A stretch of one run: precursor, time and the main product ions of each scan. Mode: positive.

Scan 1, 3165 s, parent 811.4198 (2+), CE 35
666.322 <18>, 680.247 <45>, 680.943 <11>, 722.789 <9>, 736.334 <11>, 737.004 <100>, 737.986 <4>, 788.318 <18>, 789.013 <9>, 793.726 <10>, 1066.489 <6>, 1164.659 <9>, 1165.554 <15>, 1166.614 <6>, 1222.587 <6>, 1223.583 <4>

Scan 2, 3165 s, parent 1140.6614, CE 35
1011.516 <4>, 1081.545 <98>, 1082.591 <100>, 1121.632 <39>, 1122.593 <41>

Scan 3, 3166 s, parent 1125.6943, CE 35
995.713 <4>, 996.628 <7>, 1039.572 <5>, 1066.138 <13>, 1066.919 <50>, 1067.678 <100>, 1097.588 <5>, 1106.736 <12>, 1107.657 <30>

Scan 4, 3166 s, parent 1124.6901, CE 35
995.580 <7>, 1066.563 <100>, 1106.571 <25>

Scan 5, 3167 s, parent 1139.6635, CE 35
1010.492 <5>, 1081.568 <100>, 1121.570 <38>

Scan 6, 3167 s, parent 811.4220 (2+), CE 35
666.264 <13>, 679.816 <9>, 680.476 <46>, 722.995 <19>, 728.036 <5>, 736.952 <100>, 737.963 <5>, 788.573 <20>, 794.037 <8>, 995.510 <4>, 1066.530 <5>, 1164.575 <7>, 1165.569 <18>, 1166.591 <5>, 1222.561 <7>

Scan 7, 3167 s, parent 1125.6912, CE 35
995.655 <7>, 996.600 <7>, 1039.587 <5>, 1065.741 <8>, 1066.769 <100>, 1067.676 <100>, 1097.578 <4>, 1106.662 <21>, 1107.585 <30>

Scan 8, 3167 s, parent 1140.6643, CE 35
1011.720 <5>, 1081.578 <42>, 1082.576 <100>, 1121.633 <14>, 1122.634 <43>

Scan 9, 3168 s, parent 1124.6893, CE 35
995.640 <7>, 1065.746 <41>, 1066.636 <100>, 1105.583 <7>, 1106.586 <28>

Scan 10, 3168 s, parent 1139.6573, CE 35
1010.553 <5>, 1081.585 <100>, 1121.556 <35>

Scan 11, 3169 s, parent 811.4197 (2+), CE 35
666.158 <7>, 679.844 <6>, 680.527 <42>, 722.892 <10>, 728.155 <5>, 736.933 <100>, 737.978 <4>, 788.529 <18>, 793.582 <6>, 995.517 <4>, 1066.490 <6>, 1164.632 <7>, 1165.543 <14>, 1166.551 <5>, 1222.515 <6>

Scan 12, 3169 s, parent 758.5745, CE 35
251.278 <11>, 272.960 <8>, 281.182 <100>, 319.289 <26>, 320.197 <13>, 359.407 <19>, 360.119 <16>, 363.339 <22>, 397.263 <11>, 406.990 <8>, 420.512 <17>, 429.072 <33>, 478.425 <46>, 496.465 <25>, 499.490 <14>, 500.414 <10>, 502.355 <69>, 528.564 <11>, 545.549 <12>, 548.563 <28>, 561.256 <26>, 580.218 <12>, 596.787 <19>, 630.597 <29>, 666.333 <10>, 686.276 <8>, 697.650 <8>, 711.992 <20>, 712.962 <23>, 723.333 <8>, 726.193 <16>, 740.035 <20>, 740.664 <9>, 741.431 <32>, 743.073 <11>, 743.794 <20>

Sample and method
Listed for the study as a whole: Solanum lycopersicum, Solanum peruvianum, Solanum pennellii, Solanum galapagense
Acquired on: LTQ-FT (Thermo Fisher Scientific)
Run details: tissue: fruit; cultivar: LA1589; organism: Solanum pimpinellifolium
Project: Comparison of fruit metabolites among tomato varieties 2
